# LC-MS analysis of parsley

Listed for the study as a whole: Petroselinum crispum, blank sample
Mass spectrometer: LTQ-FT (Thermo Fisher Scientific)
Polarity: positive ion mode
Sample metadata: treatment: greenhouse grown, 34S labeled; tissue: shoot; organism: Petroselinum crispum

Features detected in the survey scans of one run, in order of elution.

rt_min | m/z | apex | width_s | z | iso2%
15.53 | 423.0166 | 4.8e4 | 43 | - | -
15.53 | 771.1508 | 2.9e4 | 37 | - | -
15.53 | 362.1508 | 1.9e4 | 76 | - | -
15.53 | 621.0556 | 1.8e4 | 47 | - | -
15.58 | 619.0366 | 1.7e4 | 35 | - | -
15.63 | 574.1086 | 1.7e4 | 35 | - | -
15.68 | 438.9803 | 4.0e4 | 43 | - | -
15.68 | 213.0588 | 1.6e4 | 58 | - | -
15.75 | 193.0341 | 3.7e4 | 58 | - | -
15.93 | 437.9718 | 2.2e4 | 43 | - | -
16.32 | 588.0610 | 3.2e4 | 54 | - | -
16.32 | 379.9657 | 1.8e4 | 15 | - | -
16.43 | 226.1283 | 2.2e4 | 166 | - | -
16.69 | 145.0493 | 4.4e4 | 278 | - | -
16.69 | 204.0863 | 3.2e4 | 337 | - | -
16.87 | 531.0624 | 2.0e4 | 78 | - | -
17.04 | 460.2013 | 2.0e4 | 64 | - | -
17.88 | 308.0905 | 2.0e4 | 91 | - | -
17.96 | 324.2067 | 3.5e4 | 1909 | - | -
18.40 | 680.2222 | 1.6e4 | 120 | - | -
18.52 | 177.0391 | 3.6e4 | 84 | - | -
18.64 | 259.0920 | 2.0e4 | 47 | - | -
18.64 | 312.1284 | 1.7e4 | 83 | - | -
18.70 | 306.0814 | 1.8e4 | 46 | - | -
19.99 | 316.1597 | 3.7e4 | 25 | - | -
19.99 | 337.0887 | 3.0e4 | 29 | - | -
19.99 | 480.2064 | 2.0e4 | 21 | - | -
20.20 | 662.2111 | 2.0e4 | 48 | - | -
20.35 | 522.2014 | 9.8e4 | 18 | 1 | -
20.35 | 543.1308 | 2.3e4 | 15 | - | -
20.35 | 198.0970 | 1.6e4 | 91 | - | -
20.45 | 172.1694 | 2.8e4 | 559 | - | -
20.56 | 480.2064 | 6.0e4 | 20 | - | -
20.56 | 337.0888 | 5.2e4 | 15 | - | -
20.60 | 316.1597 | 1.6e5 | 20 | - | -
20.60 | 284.0969 | 6.5e4 | 13 | - | -
20.60 | 299.1331 | 3.4e4 | 20 | - | -
20.60 | 451.0470 | 2.6e4 | 14 | - | -
20.60 | 430.1190 | 2.5e4 | 18 | - | -
20.60 | 314.1443 | 2.4e4 | 26 | - | -
20.60 | 163.0599 | 2.4e4 | 318 | - | -
20.66 | 607.2071 | 1.6e5 | 11 | - | -
20.66 | 348.0699 | 1.1e5 | 11 | - | -
20.66 | 624.2330 | 8.9e4 | 16 | - | -
20.66 | 356.1182 | 8.5e4 | 14 | - | -
20.66 | 254.1231 | 8.2e4 | 16 | - | -
20.66 | 638.2134 | 6.9e4 | 11 | - | -
20.66 | 339.0915 | 5.7e4 | 18 | - | -
20.66 | 286.1493 | 5.6e4 | 14 | - | -
20.66 | 652.2019 | 5.1e4 | 11 | - | -
20.66 | 226.0917 | 1.5e4 | 16 | - | -
20.71 | 418.1712 | 5.0e4 | 16 | - | -
20.86 | 524.1958 | 3.3e4 | 89 | - | -
20.92 | 182.0809 | 5.9e4 | 92 | - | -
20.99 | 242.9898 | 4.0e4 | 20 | - | -
20.99 | 223.0445 | 3.3e4 | 20 | - | -
20.99 | 205.0341 | 2.9e4 | 20 | - | -
20.99 | 564.1746 | 1.9e4 | 20 | - | -
20.99 | 265.0917 | 1.9e4 | 16 | - | -
21.06 | 230.9898 | 4.5e4 | 25 | - | -
21.06 | 438.9785 | 3.3e4 | 16 | - | -
21.06 | 250.0919 | 2.5e4 | 16 | - | -
21.12 | 374.1075 | 1.1e5 | 25 | 1 | -
21.12 | 193.0340 | 7.0e4 | 20 | - | -
21.12 | 437.9714 | 4.2e4 | 16 | - | -
21.12 | 423.0175 | 1.5e4 | 16 | - | -
21.34 | 314.1439 | 1.8e5 | 22 | 1 | -
21.34 | 478.1907 | 1.3e5 | 22 | 1 | -
21.34 | 335.0734 | 4.2e4 | 22 | - | -
21.62 | 464.2113 | 2.0e4 | 17 | - | -
21.89 | 256.1386 | 7.6e4 | 27 | 1 | -
21.89 | 420.1857 | 5.3e4 | 27 | - | -
21.89 | 277.0680 | 2.3e4 | 23 | - | -
21.89 | 284.1698 | 2.1e4 | 20 | - | -
21.95 | 370.2066 | 3.8e4 | 27 | - | -
22.19 | 337.1966 | 3.2e4 | 32 | - | -
22.19 | 387.1754 | 2.9e4 | 32 | 1 | -
22.24 | 206.1020 | 2.3e4 | 28 | - | -
22.29 | 474.2164 | 1.8e4 | 78 | - | -
22.35 | 259.0921 | 1.7e4 | 25 | - | -
22.61 | 338.1439 | 2.3e4 | 26 | - | -
22.80 | 226.1282 | 1.3e5 | 35 | 1 | -
22.80 | 340.1960 | 5.4e4 | 31 | - | -
22.80 | 247.0574 | 2.8e4 | 31 | - | -
22.80 | 381.0788 | 1.8e4 | 152 | - | -
22.86 | 417.1960 | 2.0e4 | 23 | - | -
22.86 | 209.1016 | 1.8e4 | 39 | - | -
22.86 | 254.1594 | 1.7e4 | 27 | - | -
22.92 | 268.1388 | 1.7e4 | 39 | - | -
23.06 | 309.0781 | 3.9e4 | 38 | - | -
23.06 | 308.0802 | 3.9e4 | 41 | 2 | -
23.12 | 310.0866 | 1.5e4 | 61 | - | -
23.20 | 307.0783 | 7.9e4 | 34 | - | -
23.25 | 286.1491 | 4.3e4 | 30 | 1 | -
23.25 | 314.1803 | 4.1e4 | 33 | - | -
23.25 | 400.2167 | 3.1e4 | 34 | - | -
23.83 | 358.1688 | 1.7e4 | 109 | - | -
23.88 | 429.1498 | 1.7e4 | 15 | - | -
23.93 | 229.1543 | 2.3e4 | 83 | - | -
24.26 | 424.1807 | 2.6e4 | 14 | - | -
